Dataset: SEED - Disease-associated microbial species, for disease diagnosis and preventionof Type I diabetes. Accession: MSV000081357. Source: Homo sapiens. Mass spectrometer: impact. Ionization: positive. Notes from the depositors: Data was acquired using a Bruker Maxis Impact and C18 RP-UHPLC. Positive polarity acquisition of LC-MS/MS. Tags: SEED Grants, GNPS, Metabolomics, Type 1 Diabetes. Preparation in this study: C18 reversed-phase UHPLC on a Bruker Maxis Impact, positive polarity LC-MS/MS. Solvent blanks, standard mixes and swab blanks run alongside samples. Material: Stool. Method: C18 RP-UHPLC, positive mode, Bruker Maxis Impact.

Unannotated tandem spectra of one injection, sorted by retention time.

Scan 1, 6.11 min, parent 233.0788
big peaks [above 40% of base peak]:
189.042; 209.050; 227.059
mid-size peaks [10-40%]:
112.992; 131.000; 149.013; 153.023; 157.017; 167.024; 171.035; 193.038; 201.047; 207.057; 217.076

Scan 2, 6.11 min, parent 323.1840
big peaks [above 40% of base peak]:
323.184
mid-size peaks [10-40%]:
215.022; 321.204
small peaks [below 10%]:
93.070; 95.087; 105.035; 107.085; 121.101; 131.085; 145.100; 151.112; 163.053; 245.071; 263.079

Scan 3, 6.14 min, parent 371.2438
big peaks [above 40% of base peak]:
97.101; 125.096; 227.060; 245.070; 263.081; 369.265
mid-size peaks [10-40%]:
83.086; 107.087; 109.101; 171.101; 189.113; 301.098; 319.105; 355.219

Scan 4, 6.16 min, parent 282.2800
big peaks [above 40% of base peak]:
264.269; 282.280
mid-size peaks [10-40%]:
79.056; 81.071; 83.086; 93.071; 95.086; 107.087; 109.102; 252.269
small peaks [below 10%]:
69.070; 105.070; 147.117; 265.270

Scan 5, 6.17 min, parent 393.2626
big peaks [above 40% of base peak]:
393.261
mid-size peaks [10-40%]:
247.085; 355.218; 373.228; 391.245
small peaks [below 10%]:
110.072; 156.079; 211.063; 245.070; 261.104; 263.082; 331.181; 337.207; 371.209

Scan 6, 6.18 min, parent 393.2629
big peaks [above 40% of base peak]:
393.262
mid-size peaks [10-40%]:
245.071; 263.081; 337.203; 355.219; 373.229; 391.245
small peaks [below 10%]:
110.072; 156.078; 227.060; 229.078; 247.084; 367.183; 391.337

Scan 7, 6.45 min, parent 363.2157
big peaks [above 40% of base peak]:
361.237; 363.216
mid-size peaks [10-40%]:
83.061
small peaks [below 10%]:
81.072; 107.087; 121.101; 133.100; 145.101; 147.119; 163.076; 207.137; 209.067; 247.129; 263.083

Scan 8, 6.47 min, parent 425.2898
big peaks [above 40% of base peak]:
423.273; 425.291
mid-size peaks [10-40%]:
135.117; 149.095
small peaks [below 10%]:
81.072; 109.103; 123.055; 135.081; 151.075; 151.113; 175.113; 177.127; 335.190; 423.358

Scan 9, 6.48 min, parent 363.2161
big peaks [above 40% of base peak]:
361.236; 363.216
mid-size peaks [10-40%]:
163.077
small peaks [below 10%]:
83.060; 95.087; 105.035; 109.066; 109.102; 121.102; 135.118; 145.103; 147.121; 247.130; 361.322

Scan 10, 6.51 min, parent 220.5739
big peaks [above 40% of base peak]:
105.035; 179.002; 197.013; 215.024
mid-size peaks [10-40%]:
77.039; 160.992
small peaks [below 10%]:
95.050; 105.071; 106.040; 117.001; 198.017; 199.059; 216.030; 217.076

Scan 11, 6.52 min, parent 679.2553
big peaks [above 40% of base peak]:
337.106; 365.138
mid-size peaks [10-40%]:
338.109; 366.141
small peaks [below 10%]:
335.190; 335.218; 337.236; 339.112; 353.203; 677.344; 677.443

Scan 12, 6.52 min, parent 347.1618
big peaks [above 40% of base peak]:
105.035; 163.076
mid-size peaks [10-40%]:
95.087; 106.037; 164.079; 165.081; 197.012; 215.024; 291.099
small peaks [below 10%]:
107.038; 149.061; 179.003; 235.034; 347.161

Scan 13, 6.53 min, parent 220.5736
big peaks [above 40% of base peak]:
105.035; 179.002; 197.012; 215.024
mid-size peaks [10-40%]:
77.039; 95.050; 160.992
small peaks [below 10%]:
106.038; 117.002; 150.983; 198.016; 201.007; 216.028; 217.078

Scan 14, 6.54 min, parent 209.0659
big peaks [above 40% of base peak]:
105.035; 179.003; 197.012
mid-size peaks [10-40%]:
77.039; 95.050; 149.059; 160.992; 185.049; 199.065
small peaks [below 10%]:
84.962; 105.004; 151.074; 199.039; 203.060

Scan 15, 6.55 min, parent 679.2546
big peaks [above 40% of base peak]:
337.106; 365.138
mid-size peaks [10-40%]:
338.110; 366.141
small peaks [below 10%]:
335.190; 335.221; 337.201; 337.236; 339.114; 353.202; 367.142; 676.407; 677.343; 677.426

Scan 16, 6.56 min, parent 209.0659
big peaks [above 40% of base peak]:
105.034; 197.014
mid-size peaks [10-40%]:
77.038; 95.050; 149.060; 160.991; 179.002
small peaks [below 10%]:
84.959; 91.055; 106.037; 117.003; 165.996; 198.018; 203.058

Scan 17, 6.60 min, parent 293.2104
big peaks [above 40% of base peak]:
105.034; 197.013; 215.024
mid-size peaks [10-40%]:
81.073; 145.020; 149.061; 160.993; 161.097; 163.028; 179.002; 181.039; 233.034; 247.169; 267.018

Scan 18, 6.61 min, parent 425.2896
big peaks [above 40% of base peak]:
425.290
mid-size peaks [10-40%]:
105.035; 419.180
small peaks [below 10%]:
111.081; 133.101; 135.118; 163.077; 197.012; 215.026; 337.211; 355.215; 401.172; 423.272; 423.328

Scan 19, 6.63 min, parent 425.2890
big peaks [above 40% of base peak]:
425.290
mid-size peaks [10-40%]:
337.207; 355.221; 419.179; 423.272
small peaks [below 10%]:
93.073; 95.085; 111.081; 119.086; 149.096; 161.132; 401.171; 423.233; 423.360

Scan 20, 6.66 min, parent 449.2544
big peaks [above 40% of base peak]:
105.034; 155.071; 163.077; 401.170; 419.179; 437.190
mid-size peaks [10-40%]:
149.060; 163.133; 331.154; 333.204; 383.160; 420.183; 447.272; 447.356

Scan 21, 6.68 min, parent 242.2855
big peaks [above 40% of base peak]:
105.034; 179.003; 197.013; 215.024
mid-size peaks [10-40%]:
77.040; 95.049; 160.991; 188.116; 242.286
small peaks [below 10%]:
163.074; 168.996; 180.006; 214.990; 216.027

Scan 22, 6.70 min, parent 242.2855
big peaks [above 40% of base peak]:
105.035; 197.013; 215.023
mid-size peaks [10-40%]:
106.037; 160.991; 179.002; 188.115; 216.028; 242.286
small peaks [below 10%]:
77.040; 98.989; 117.001; 150.983; 198.014

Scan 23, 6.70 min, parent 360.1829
big peaks [above 40% of base peak]:
105.034; 163.076
mid-size peaks [10-40%]:
215.024
small peaks [below 10%]:
106.038; 164.080; 179.003; 197.013

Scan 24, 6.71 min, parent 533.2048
big peaks [above 40% of base peak]:
105.034; 163.076; 362.131; 399.114; 503.142
mid-size peaks [10-40%]:
164.080; 215.024; 301.111; 363.134; 381.103; 400.118; 504.145; 521.153
small peaks [below 10%]:
522.155

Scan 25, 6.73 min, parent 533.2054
big peaks [above 40% of base peak]:
105.034; 163.076; 362.131; 399.115; 503.142
mid-size peaks [10-40%]:
164.080; 215.024; 301.112; 363.134; 381.104; 400.118; 504.146; 521.152
small peaks [below 10%]:
522.156

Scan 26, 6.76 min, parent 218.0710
big peaks [above 40% of base peak]:
105.035; 197.013; 215.024
mid-size peaks [10-40%]:
77.041; 160.991; 179.001
small peaks [below 10%]:
95.050; 106.040; 117.002; 150.987; 168.994; 198.019; 202.014; 216.028

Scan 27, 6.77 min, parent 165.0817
big peaks [above 40% of base peak]:
105.036
mid-size peaks [10-40%]:
77.040; 95.050; 106.038
small peaks [below 10%]:
96.053

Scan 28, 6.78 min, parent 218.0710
big peaks [above 40% of base peak]:
105.035; 179.002; 197.013; 215.024
mid-size peaks [10-40%]:
77.041; 95.049; 160.991
small peaks [below 10%]:
106.039; 117.002; 215.069; 216.029

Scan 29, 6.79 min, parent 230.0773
big peaks [above 40% of base peak]:
105.035; 179.002; 197.013; 215.024
mid-size peaks [10-40%]:
95.050; 160.992
small peaks [below 10%]:
56.968; 77.040; 106.039; 117.002; 163.076; 180.005; 198.017; 216.028

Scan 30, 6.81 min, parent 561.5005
big peaks [above 40% of base peak]:
561.502
mid-size peaks [10-40%]:
133.089; 307.270; 543.491; 559.394
small peaks [below 10%]:
89.062; 95.088; 109.103; 321.286; 405.384; 419.398; 449.376; 451.240; 544.494
